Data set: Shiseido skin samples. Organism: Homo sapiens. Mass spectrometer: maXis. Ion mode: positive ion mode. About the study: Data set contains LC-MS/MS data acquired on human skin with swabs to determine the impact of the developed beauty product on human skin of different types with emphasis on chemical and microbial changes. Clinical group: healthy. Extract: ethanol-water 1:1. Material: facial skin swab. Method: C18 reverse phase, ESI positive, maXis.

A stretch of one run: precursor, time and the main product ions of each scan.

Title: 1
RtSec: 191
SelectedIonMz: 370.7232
masses: [113.0696, 115.0889, 127.0348, 129.0536, 133.0838, 161.0114, 163.1086, 177.1141, 178.1153, 187.1367, 199.1371, 207.1014, 221.1371, 235.1102, 245.0678, 249.0990, 265.1732, 291.0896, 291.1725, 295.1052, 301.1616, 333.1330, 343.1485, 351.1409, 357.1198, 365.2079, 368.2150, 369.1823]
heights: [16, 28, 15, 25, 100, 20, 14, 25, 20, 23, 24, 34, 17, 20, 14, 16, 21, 14, 15, 15, 17, 14, 15, 21, 14, 15, 17, 41]

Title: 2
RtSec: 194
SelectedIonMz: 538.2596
masses: [133.0842, 181.0462, 188.9853, 217.1198, 222.0262, 251.0816, 261.1371, 268.1016, 295.1494, 303.1397, 305.1639, 317.6632, 321.1252, 336.2397, 350.1812, 358.1427, 375.1629, 388.1535, 394.2077, 460.8226, 510.1311, 521.2825, 523.2911, 526.9851, 535.2675, 535.3438, 535.7536, 535.7839]
heights: [57, 90, 40, 60, 38, 37, 48, 39, 45, 37, 77, 36, 100, 37, 37, 47, 39, 50, 39, 57, 39, 46, 39, 46, 67, 47, 41, 98]

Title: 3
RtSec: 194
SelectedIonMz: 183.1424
masses: [100.0705, 156.1387, 156.1775, 157.1389, 159.0509, 162.0058, 177.9819]
heights: [4, 100, 4, 11, 4, 4, 4]

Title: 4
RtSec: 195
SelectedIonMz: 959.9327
masses: [177.0493, 284.1132, 340.0714, 348.6527, 374.8509, 377.0886, 377.1047, 397.0721, 424.8481, 425.2211, 430.8729, 442.9956, 468.0822, 485.0691, 547.1169, 635.9028, 660.8484, 712.6776, 741.8345, 752.0903, 770.0800, 772.8652, 775.1170, 796.6022, 846.4337, 854.1767, 901.3021, 928.4373]
heights: [55, 70, 55, 61, 71, 79, 68, 60, 100, 95, 63, 54, 79, 54, 69, 73, 66, 66, 60, 93, 60, 58, 65, 68, 86, 72, 67, 58]

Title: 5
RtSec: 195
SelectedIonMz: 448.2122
masses: [89.0566, 90.0580, 151.0374, 165.0625, 191.1371, 193.0706, 225.0464, 227.0898, 262.1316, 265.0329, 273.0067, 277.0984, 295.1493, 306.0895, 330.2084, 352.7348, 359.1816, 369.0595, 375.2530, 404.6506, 415.7953, 417.7395, 425.2139, 426.9827, 431.3192, 433.2531, 439.1077, 445.2982]
heights: [65, 57, 60, 49, 51, 50, 45, 63, 60, 45, 49, 45, 66, 53, 46, 51, 44, 48, 60, 59, 52, 49, 50, 55, 45, 54, 100, 46]

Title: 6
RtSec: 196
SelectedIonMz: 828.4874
masses: [89.0557, 133.0851, 161.1176, 177.1104, 185.0782, 205.0485, 219.1201, 221.0102, 301.1802, 309.1655, 320.1883, 338.0728, 382.0081, 410.8398, 425.1402, 467.0558, 469.7887, 472.3659, 549.1607, 564.2864, 638.5298, 640.0801, 696.4524, 811.3273, 811.4792, 812.4888, 825.9478, 825.9943]
heights: [44, 100, 66, 75, 35, 30, 30, 22, 25, 31, 25, 22, 31, 27, 26, 23, 29, 24, 38, 23, 27, 25, 24, 22, 67, 47, 22, 31]

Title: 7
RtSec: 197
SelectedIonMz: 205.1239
masses: [109.0978, 147.0589, 157.0676, 178.1205, 178.2053, 181.0347, 187.0760, 189.0506, 203.1069]
heights: [74, 97, 52, 100, 18, 55, 20, 39, 97]

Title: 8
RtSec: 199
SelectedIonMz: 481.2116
masses: [89.0695, 143.0008, 151.0373, 196.0840, 207.0547, 233.0658, 251.0791, 259.0870, 263.1160, 277.0936, 304.1373, 333.0715, 333.1632, 390.0153, 391.1040, 416.1080, 428.7759, 436.2151, 446.6881, 447.2356, 447.7405, 448.2407, 449.2409, 458.2261, 458.7356, 459.2308, 459.7320, 479.2775]
heights: [10, 7, 24, 7, 30, 17, 24, 9, 7, 27, 7, 7, 7, 7, 9, 9, 7, 16, 8, 22, 20, 12, 9, 100, 30, 37, 20, 9]

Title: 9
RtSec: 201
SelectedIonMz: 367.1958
masses: [83.0459, 95.0469, 160.1093, 167.0675, 170.9973, 181.0500, 187.1119, 189.0883, 215.1376, 242.9996, 244.0725, 251.1227, 251.1877, 253.1038, 266.1470, 271.1316, 271.2046, 285.0956, 293.1476, 308.1566, 309.1140, 331.2092, 347.1997, 348.1036, 349.1992, 350.2163, 365.1590, 365.2236]
heights: [27, 33, 10, 35, 38, 23, 16, 25, 22, 25, 39, 100, 28, 22, 29, 31, 21, 45, 72, 16, 28, 21, 20, 20, 30, 22, 21, 70]

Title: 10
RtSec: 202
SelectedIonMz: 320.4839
masses: [101.9914, 102.0952, 156.0615, 165.0947, 171.0336, 189.0396, 190.0864, 192.1333, 193.0651, 195.0966, 207.0559, 218.0964, 221.0804, 227.1047, 233.0704, 236.9810, 249.1122, 251.0772, 261.1100, 262.1219, 265.0766, 272.1289, 275.1024, 283.1485, 293.1403, 300.1043, 301.1469, 303.1168]
heights: [25, 27, 35, 25, 25, 22, 25, 25, 25, 35, 69, 100, 40, 37, 77, 29, 56, 35, 25, 23, 22, 34, 27, 22, 25, 40, 26, 65]

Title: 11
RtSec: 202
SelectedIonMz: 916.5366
masses: [133.0870, 177.1125, 195.0760, 317.1151, 342.1305, 349.1933, 381.6763, 415.2484, 433.9479, 436.2052, 512.7906, 533.4133, 563.9695, 565.9678, 575.0743, 579.3385, 599.1703, 646.1854, 650.4703, 675.9675, 677.9641, 689.0936, 708.7155, 730.2670, 749.9622, 789.9928, 894.3352, 899.5358]
heights: [100, 64, 21, 17, 21, 23, 23, 17, 32, 31, 21, 18, 29, 39, 23, 17, 16, 20, 17, 20, 17, 20, 20, 23, 23, 47, 18, 19]

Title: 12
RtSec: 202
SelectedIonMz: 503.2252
masses: [103.0525, 131.0494, 163.0245, 163.0778, 181.0475, 196.0838, 232.0926, 233.0682, 251.0792, 262.1223, 277.0938, 303.1164, 305.1325, 306.1532, 325.8938, 348.6523, 366.9088, 414.2007, 421.1425, 431.9205, 465.0181, 469.2474, 469.7507, 480.2328, 480.7415, 481.2537, 489.2652, 501.1951]
heights: [19, 26, 39, 25, 18, 23, 28, 19, 40, 19, 43, 20, 20, 20, 19, 22, 20, 29, 19, 23, 18, 33, 53, 100, 70, 38, 24, 27]

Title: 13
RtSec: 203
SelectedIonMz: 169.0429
masses: [151.0381, 152.0416]
heights: [100, 13]

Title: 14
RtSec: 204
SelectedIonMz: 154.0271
masses: [97.9865, 100.6958, 135.9460, 151.0382]
heights: [25, 5, 17, 100]

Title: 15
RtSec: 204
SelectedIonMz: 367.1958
masses: [165.0839, 207.1006, 209.1153, 229.0475, 229.0844, 239.9306, 251.1233, 252.0497, 252.1367, 255.0963, 264.1041, 280.9238, 284.8983, 285.0773, 293.0705, 293.1336, 309.0405, 309.1671, 311.0860, 315.1611, 331.2171, 335.1797, 338.9924, 346.0722, 349.1960, 351.1008, 365.1933, 365.2530]
heights: [19, 19, 20, 17, 18, 23, 86, 25, 17, 23, 23, 21, 22, 21, 20, 17, 19, 26, 24, 18, 16, 26, 22, 20, 17, 23, 100, 19]

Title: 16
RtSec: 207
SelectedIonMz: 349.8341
masses: [89.0637, 174.0678, 174.0912, 183.0841, 189.0427, 196.0847, 207.0524, 218.1004, 231.0541, 233.0692, 234.1218, 240.1114, 249.1142, 251.0847, 259.0891, 262.1281, 277.0988, 284.1465, 296.9120, 306.1498, 315.1538, 321.1167, 323.0760, 328.1674, 333.1967]
heights: [61, 75, 45, 28, 49, 40, 63, 50, 36, 100, 28, 96, 34, 72, 33, 29, 41, 30, 26, 33, 31, 33, 28, 58, 37]

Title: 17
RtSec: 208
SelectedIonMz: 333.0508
masses: [149.0558, 167.0776, 189.0318, 190.1227, 216.1177, 218.0590, 219.0965, 228.0984, 233.0631, 242.1008, 251.1017, 259.0868, 281.1170, 284.0759, 290.0429, 298.1491, 302.1855, 308.6863, 308.9052, 309.7798, 313.9324, 323.0477, 330.3142]
heights: [67, 75, 83, 25, 44, 46, 100, 13, 79, 72, 67, 44, 11, 64, 64, 60, 28, 70, 23, 53, 76, 33, 13]

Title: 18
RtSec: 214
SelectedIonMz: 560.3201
masses: [87.0432, 89.0581, 117.0901, 131.0736, 133.0849, 151.1019, 155.0986, 177.1115, 178.1143, 199.1243, 210.1105, 220.1249, 221.1380, 223.1504, 239.1499, 265.1689, 283.1777, 309.1862, 327.2023, 372.2462, 397.2465, 428.3846, 441.2730, 538.3239, 558.3090]
heights: [4, 36, 5, 4, 100, 3, 4, 60, 5, 7, 3, 3, 23, 4, 5, 7, 7, 6, 12, 5, 4, 3, 3, 4, 3]

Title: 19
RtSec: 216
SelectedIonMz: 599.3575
masses: [89.0585, 131.0688, 133.0842, 175.0932, 177.1100, 210.1148, 221.1354, 232.1258, 239.1470, 254.1420, 265.1702, 276.1584, 298.1767, 309.1856, 320.1765, 327.2064, 331.1742, 347.1330, 451.0920, 568.2958, 579.8022, 590.8669, 591.3585, 591.8716, 593.3456, 593.8565, 594.3368, 597.3582]
heights: [24, 7, 100, 11, 44, 15, 13, 27, 9, 13, 11, 12, 8, 9, 12, 9, 8, 10, 7, 7, 8, 30, 9, 11, 31, 26, 9, 9]

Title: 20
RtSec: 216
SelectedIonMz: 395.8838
masses: [80.0577, 87.0384, 89.0580, 90.0618, 111.0801, 115.0727, 119.0885, 133.0849, 134.0919, 146.0974, 164.1025, 168.1074, 177.1119, 188.1021, 192.1229, 210.1145, 211.0972, 221.1387, 222.1436, 275.0786, 283.1716, 285.1939, 306.1613, 308.3806, 327.1948, 341.2463, 358.9940, 360.2498]
heights: [17, 17, 66, 23, 12, 12, 13, 100, 15, 14, 17, 12, 52, 29, 21, 21, 13, 40, 11, 13, 14, 12, 11, 12, 27, 12, 12, 15]

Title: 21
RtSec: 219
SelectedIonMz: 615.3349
masses: [89.0596, 90.0737, 133.0838, 134.0818, 155.1008, 164.0575, 177.1078, 195.1194, 254.1386, 265.1584, 287.1457, 293.7763, 328.1992, 337.0685, 353.0038, 360.0607, 369.0969, 372.2333, 398.2349, 411.1129, 421.1598, 429.1743, 434.1198, 437.8972, 465.1764, 477.1695, 484.0300, 490.6683]
heights: [67, 19, 100, 15, 17, 17, 49, 16, 17, 35, 19, 28, 15, 17, 22, 17, 17, 25, 17, 16, 18, 19, 19, 23, 15, 18, 17, 16]

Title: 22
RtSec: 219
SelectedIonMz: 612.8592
masses: [87.0429, 89.0586, 89.0877, 133.0898, 149.0528, 149.0986, 177.1124, 187.1134, 195.0992, 247.0862, 284.1976, 300.0879, 309.6760, 331.1673, 333.1010, 337.0268, 377.3733, 406.9000, 437.2296, 437.8895, 444.4422, 453.9977, 521.2647, 522.2939, 545.1890, 592.7869, 611.2434, 611.3335]
heights: [35, 40, 32, 100, 35, 54, 92, 39, 34, 39, 40, 37, 38, 36, 34, 36, 46, 34, 44, 54, 47, 34, 33, 36, 45, 35, 37, 84]

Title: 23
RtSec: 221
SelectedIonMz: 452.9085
masses: [89.0591, 133.0848, 135.1030, 144.0742, 174.0766, 177.1102, 178.1139, 188.1069, 189.0432, 199.1241, 221.1397, 232.1270, 233.0712, 240.1136, 265.1609, 276.1585, 277.0952, 283.1743, 327.1942, 437.2295, 451.2630, 452.9073]
heights: [65, 100, 11, 8, 10, 84, 12, 25, 10, 8, 18, 8, 9, 10, 9, 8, 17, 13, 10, 10, 52, 69]

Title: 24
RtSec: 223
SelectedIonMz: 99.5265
masses: [80.9899, 88.0208, 97.0249]
heights: [91, 100, 88]

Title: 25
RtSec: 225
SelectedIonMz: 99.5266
masses: [76.9531, 78.9997, 79.0146, 88.0231, 95.0156, 97.0293]
heights: [5, 22, 24, 100, 18, 59]

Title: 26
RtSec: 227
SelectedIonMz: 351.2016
masses: [97.0636, 109.0630, 119.0838, 142.9982, 149.0590, 150.0983, 199.0330, 228.1175, 233.8916, 274.1020, 274.7253, 287.1931, 287.8887, 299.8939, 302.8918, 304.9483, 305.0707, 308.9113, 318.8790, 319.2019, 323.1550, 332.8430, 333.2084, 334.9155, 348.3328, 349.2011]
heights: [14, 9, 15, 12, 17, 19, 10, 22, 20, 10, 25, 15, 9, 21, 11, 14, 7, 25, 25, 17, 17, 14, 36, 5, 10, 100]

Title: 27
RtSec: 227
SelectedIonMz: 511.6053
masses: [89.0589, 102.0658, 107.0715, 133.0853, 166.0904, 177.1104, 188.1047, 189.1056, 197.1049, 221.1365, 233.0663, 243.1522, 251.0805, 254.1482, 277.0975, 280.1700, 283.1714, 284.1812, 321.1325, 327.1974, 331.1740, 449.2082, 453.2033, 477.1301, 506.2853, 507.2827, 511.6116]
heights: [86, 20, 19, 100, 15, 63, 19, 12, 12, 40, 13, 13, 13, 14, 23, 12, 31, 16, 15, 22, 13, 12, 12, 12, 16, 22, 54]

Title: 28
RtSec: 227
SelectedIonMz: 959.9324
masses: [167.0685, 181.0514, 223.0631, 309.0572, 327.1267, 352.1471, 403.2321, 419.1401, 424.2493, 493.4153, 508.1579, 628.2233, 637.1731, 646.2888, 697.2137, 741.3889, 742.0365, 749.1630, 754.0071, 758.4357, 761.9138, 783.7247, 785.7468, 832.3660, 907.2220, 910.8157, 922.0234, 949.9816]
heights: [66, 43, 58, 42, 67, 50, 42, 84, 48, 66, 46, 52, 45, 68, 46, 63, 43, 54, 60, 41, 73, 55, 46, 41, 100, 42, 41, 49]

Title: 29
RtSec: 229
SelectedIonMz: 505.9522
masses: [87.0415, 89.0578, 102.0665, 127.0781, 133.0849, 159.1076, 164.1071, 165.0563, 168.1011, 175.0932, 177.1064, 191.9798, 215.1287, 221.1442, 223.1571, 244.1224, 245.1390, 273.0586, 298.0709, 298.3378, 332.4008, 353.9390, 389.2020, 407.3536, 433.9451, 449.2229, 480.1255, 483.2917]
heights: [13, 50, 10, 16, 100, 11, 9, 9, 7, 10, 18, 8, 7, 14, 7, 7, 10, 8, 9, 9, 8, 8, 8, 8, 7, 11, 8, 8]

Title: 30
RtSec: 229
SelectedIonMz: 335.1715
masses: [100.0486, 121.0682, 147.1171, 164.0733, 164.9995, 167.0771, 199.1104, 202.1100, 207.0291, 231.1967, 233.0279, 267.1521, 271.0103, 282.9191, 283.0355, 298.9123, 303.8894, 305.0089, 310.9493, 315.8270, 316.1614, 318.0568, 318.1644, 319.1360, 321.1026, 324.9074, 331.1394, 333.2192]
heights: [42, 45, 100, 48, 31, 36, 34, 46, 35, 78, 28, 44, 33, 69, 54, 29, 40, 39, 78, 31, 35, 28, 34, 34, 95, 28, 29, 43]

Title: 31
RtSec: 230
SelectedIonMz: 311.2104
masses: [82.0702, 117.0996, 125.0965, 135.1151, 140.0069, 155.1090, 161.0958, 169.1226, 177.8909, 190.0773, 193.1570, 196.1385, 200.1270, 202.1037, 211.1710, 212.1671, 225.1865, 239.1767, 247.0846, 265.1055, 275.1931, 293.2206, 294.2237, 303.1094, 304.9489, 308.3156, 309.2037, 309.6713]
heights: [37, 33, 32, 23, 27, 30, 32, 32, 31, 28, 40, 35, 31, 30, 100, 23, 27, 36, 22, 24, 28, 36, 23, 24, 35, 28, 40, 29]

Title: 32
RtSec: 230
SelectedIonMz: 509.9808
masses: [167.9391, 193.0850, 193.1209, 211.0320, 235.9746, 240.1535, 277.1474, 292.8194, 327.1824, 332.0604, 333.1793, 338.1283, 339.8833, 342.9340, 353.1855, 366.0469, 375.8820, 401.1123, 408.8733, 435.2764, 456.7913, 461.5114, 471.0642, 484.2030, 498.5011, 507.2902, 507.5006, 507.9902]
heights: [27, 40, 21, 20, 26, 23, 20, 20, 22, 21, 19, 22, 25, 21, 25, 23, 20, 24, 25, 21, 24, 19, 20, 28, 56, 24, 100, 33]

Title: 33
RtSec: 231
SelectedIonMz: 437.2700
masses: [101.0590, 105.0331, 106.0255, 139.0383, 153.1284, 167.0711, 173.1284, 174.0713, 191.0754, 191.1055, 261.1355, 272.0531, 284.1297, 285.0998, 318.8662, 350.1724, 371.0974, 403.2823, 419.2860, 421.4398, 422.2241, 424.4856, 428.8279, 434.9856, 435.1353, 435.1971, 435.2323, 435.2796]
heights: [33, 49, 32, 31, 39, 42, 38, 41, 42, 32, 39, 32, 44, 35, 33, 35, 61, 36, 49, 39, 49, 61, 38, 43, 39, 56, 100, 62]

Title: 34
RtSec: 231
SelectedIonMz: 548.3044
masses: [89.0589, 102.0649, 117.0914, 124.0479, 133.0854, 139.0471, 141.0887, 146.0977, 167.1064, 175.0931, 177.1113, 189.1255, 221.1372, 233.7749, 253.0685, 265.1583, 283.1759, 322.8815, 327.2039, 393.2068, 419.2332, 433.8133, 462.8109, 471.7481, 476.8115, 480.8328, 490.7386, 531.3168]
heights: [45, 20, 12, 11, 100, 10, 10, 14, 10, 17, 24, 9, 53, 16, 9, 16, 18, 10, 19, 10, 11, 10, 10, 9, 10, 10, 9, 10]

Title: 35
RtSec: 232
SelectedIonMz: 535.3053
masses: [89.0594, 107.0677, 133.0883, 157.0826, 177.1112, 181.0862, 186.1132, 193.1226, 198.1375, 222.1446, 236.8547, 239.1575, 249.7984, 251.1238, 270.0607, 278.3041, 309.1931, 336.1056, 337.1657, 359.8695, 393.2163, 410.8314, 499.3047, 511.7768, 515.1407, 519.3180, 533.2583, 533.3060]
heights: [95, 32, 62, 24, 100, 24, 23, 31, 26, 30, 21, 63, 29, 37, 27, 31, 23, 24, 24, 28, 23, 30, 22, 21, 26, 29, 38, 47]

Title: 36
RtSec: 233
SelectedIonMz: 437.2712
masses: [102.0644, 137.1315, 167.0693, 177.1031, 189.0439, 219.1211, 223.0944, 252.0810, 265.1514, 297.0862, 308.2888, 313.0036, 315.3741, 325.3768, 327.2054, 339.8923, 340.1761, 353.1584, 364.3112, 375.1835, 377.2312, 384.1813, 403.2057, 403.2324, 419.2834, 435.0921, 435.2330, 435.2657]
heights: [24, 15, 16, 15, 32, 30, 22, 16, 19, 22, 24, 15, 19, 24, 17, 18, 18, 17, 22, 15, 17, 16, 16, 19, 44, 18, 94, 100]

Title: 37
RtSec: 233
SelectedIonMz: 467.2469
masses: [151.0729, 156.0619, 167.1084, 177.1118, 182.0863, 207.0571, 224.0696, 239.0964, 250.1069, 251.1244, 251.1770, 252.1260, 267.1123, 267.1489, 309.1635, 312.1613, 337.1464, 374.0595, 376.8261, 378.1013, 392.8370, 428.0113, 428.8715, 434.9745, 442.7200, 464.8725, 465.2427, 465.2782]
heights: [77, 36, 37, 41, 35, 38, 34, 34, 34, 100, 42, 56, 35, 35, 38, 43, 41, 37, 38, 33, 58, 47, 47, 48, 66, 53, 99, 93]

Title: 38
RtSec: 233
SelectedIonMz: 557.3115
masses: [89.0582, 97.0668, 133.0860, 155.0944, 167.0757, 177.1103, 181.0503, 186.0777, 222.1482, 232.1276, 309.1599, 328.1962, 353.2993, 377.2036, 393.2369, 400.0589, 431.8791, 452.3027, 484.0465, 511.2661, 513.0192, 529.2634, 532.7408, 537.0593, 537.0944, 554.3490, 555.1885, 557.3056]
heights: [50, 43, 81, 53, 53, 81, 69, 49, 45, 44, 51, 45, 55, 45, 58, 72, 50, 49, 44, 49, 55, 56, 46, 46, 54, 58, 43, 100]

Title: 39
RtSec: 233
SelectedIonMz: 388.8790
masses: [93.0754, 99.0441, 111.0812, 191.1001, 264.1113, 265.1111, 266.1756, 272.1639, 296.1247, 298.1711, 326.7261, 327.0356, 329.9938, 341.2480, 350.8724, 352.9131, 354.8730, 358.4071, 359.2578, 368.1804, 368.8789, 369.2631, 373.2174, 380.8528, 386.8751, 386.9023, 387.1474, 387.2755]
heights: [68, 45, 71, 47, 38, 54, 61, 71, 38, 81, 69, 38, 71, 35, 49, 60, 41, 43, 68, 45, 57, 47, 48, 35, 39, 39, 100, 70]

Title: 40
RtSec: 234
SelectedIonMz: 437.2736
masses: [133.0758, 155.0979, 204.9721, 210.1183, 211.0582, 211.1435, 216.1445, 221.1390, 223.1316, 226.0946, 292.1381, 295.0020, 349.1991, 365.1927, 371.2259, 378.2251, 379.2099, 395.6783, 400.8599, 408.9862, 413.1453, 421.9383, 433.9071, 434.2395, 435.1882, 435.2353, 435.2711, 435.3527]
heights: [20, 21, 15, 22, 15, 18, 19, 20, 16, 15, 15, 14, 14, 13, 14, 30, 13, 16, 14, 16, 17, 16, 14, 21, 33, 100, 87, 14]

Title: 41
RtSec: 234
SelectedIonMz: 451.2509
masses: [89.0558, 109.0626, 129.0647, 137.0605, 139.0362, 149.0986, 168.0840, 206.0854, 218.1064, 233.0789, 244.9200, 282.8618, 283.1732, 285.1621, 287.1365, 293.0885, 323.1995, 345.1396, 349.1945, 362.9507, 391.2212, 412.1154, 412.8085, 420.2500, 447.2333, 447.7367, 449.2474, 449.3213]
heights: [17, 18, 20, 28, 20, 22, 24, 20, 24, 17, 19, 21, 18, 21, 17, 25, 20, 18, 17, 19, 18, 22, 17, 18, 21, 18, 100, 29]

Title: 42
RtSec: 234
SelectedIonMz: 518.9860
masses: [89.0567, 95.0511, 112.0844, 133.0839, 177.1120, 189.0352, 191.0767, 201.1150, 211.0954, 223.1113, 231.0865, 235.1005, 253.0765, 275.1709, 318.0960, 364.1972, 378.2379, 391.0643, 465.9724, 469.2342, 476.8141, 483.2407, 489.2381, 498.4944, 503.2595, 507.4952, 510.5004, 517.2793]
heights: [15, 17, 26, 17, 16, 14, 19, 12, 16, 13, 13, 12, 16, 13, 18, 15, 18, 17, 16, 13, 13, 14, 17, 18, 15, 100, 12, 23]

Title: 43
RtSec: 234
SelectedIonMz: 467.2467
masses: [97.0990, 101.0596, 161.1354, 177.1226, 181.0428, 181.1213, 225.1075, 229.0596, 245.0813, 247.1212, 251.1275, 251.1623, 252.1297, 277.1366, 287.1646, 306.1407, 320.8349, 327.1609, 332.8769, 349.1688, 359.1196, 365.2614, 366.0490, 427.0281, 428.8755, 464.9990, 465.2517, 465.3005]
heights: [28, 33, 32, 40, 29, 26, 27, 32, 33, 31, 49, 28, 30, 35, 27, 27, 26, 29, 31, 36, 33, 29, 28, 40, 33, 47, 100, 59]

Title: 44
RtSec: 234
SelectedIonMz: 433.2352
masses: [89.0605, 97.0266, 107.0714, 109.0251, 110.0949, 131.0375, 149.0600, 183.1417, 195.1367, 203.1454, 216.1301, 224.8989, 233.1169, 243.1544, 261.1408, 263.1164, 272.0641, 278.1462, 278.9991, 282.1141, 311.2206, 349.8684, 381.1295, 381.2288, 387.2174, 396.2028, 417.2744, 431.2417]
heights: [61, 58, 45, 51, 59, 48, 46, 61, 62, 47, 45, 67, 61, 62, 52, 46, 45, 65, 65, 50, 55, 47, 70, 47, 48, 48, 71, 100]

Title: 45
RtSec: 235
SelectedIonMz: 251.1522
masses: [107.0631, 121.0989, 123.0751, 165.0912, 167.0018, 171.0903, 173.0027, 195.9164, 197.0381, 197.1344, 198.9400, 203.9145, 208.9205, 209.9539, 214.9155, 233.1482, 234.9530, 236.9157]
heights: [4, 18, 14, 20, 14, 23, 10, 18, 19, 19, 23, 5, 11, 13, 13, 19, 100, 7]

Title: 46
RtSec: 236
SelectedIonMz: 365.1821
masses: [109.0639, 115.0394, 125.0617, 133.0851, 157.0965, 167.0629, 189.0786, 209.0538, 213.0911, 215.1740, 219.1687, 221.1155, 227.0940, 235.0911, 249.1124, 251.0439, 253.1652, 265.1066, 269.9099, 277.1542, 307.1713, 317.1636, 329.0470, 333.1312, 348.1887, 359.1663, 363.1704, 363.2182]
heights: [41, 72, 72, 42, 50, 72, 64, 47, 70, 78, 59, 47, 100, 39, 69, 53, 43, 71, 66, 66, 39, 43, 88, 49, 38, 51, 84, 86]

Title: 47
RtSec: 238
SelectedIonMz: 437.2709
masses: [89.0558, 133.0817, 177.1069, 181.0877, 232.1023, 272.0675, 281.1390, 309.0961, 319.1478, 321.1266, 321.1711, 333.1393, 340.8919, 359.2191, 367.1653, 378.8188, 381.1075, 391.0597, 405.2624, 405.9931, 417.9389, 418.2281, 418.4003, 427.7478, 435.0257, 435.2365, 435.2723, 435.3481]
heights: [13, 20, 11, 11, 11, 11, 10, 13, 10, 13, 15, 9, 13, 10, 15, 12, 15, 15, 11, 11, 12, 10, 10, 12, 12, 56, 100, 10]

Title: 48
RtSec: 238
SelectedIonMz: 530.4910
masses: [103.0790, 125.0611, 156.0834, 179.0831, 187.0714, 193.0870, 207.0515, 219.1230, 239.1593, 265.1680, 311.1382, 328.1978, 332.8732, 334.8794, 335.1404, 370.0013, 379.4427, 388.2019, 389.8469, 402.1167, 412.3087, 413.0641, 413.1506, 431.1964, 442.5061, 444.1085, 470.8292, 485.2367]
heights: [80, 67, 59, 56, 75, 55, 76, 56, 82, 57, 76, 52, 69, 67, 50, 97, 54, 58, 80, 75, 51, 55, 68, 46, 94, 100, 64, 82]

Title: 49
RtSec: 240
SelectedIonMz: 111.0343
masses: [79.0151, 88.0257]
heights: [98, 100]

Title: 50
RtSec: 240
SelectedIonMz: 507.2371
masses: [174.0699, 177.1156, 205.1122, 207.0640, 225.0716, 233.0679, 247.1541, 275.1102, 276.1411, 285.3524, 309.1748, 309.2142, 316.8558, 355.1245, 359.1737, 391.2460, 399.1470, 416.1257, 450.2551, 471.8076, 473.2944, 480.4908, 489.6537, 498.4546, 498.4909, 505.2192, 505.2623, 507.2429]
heights: [55, 59, 53, 59, 64, 63, 52, 50, 59, 49, 78, 47, 67, 50, 49, 49, 56, 57, 59, 47, 50, 54, 56, 50, 62, 73, 100, 72]

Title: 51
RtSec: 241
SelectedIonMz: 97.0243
masses: [76.4006, 89.5030]
heights: [44, 100]
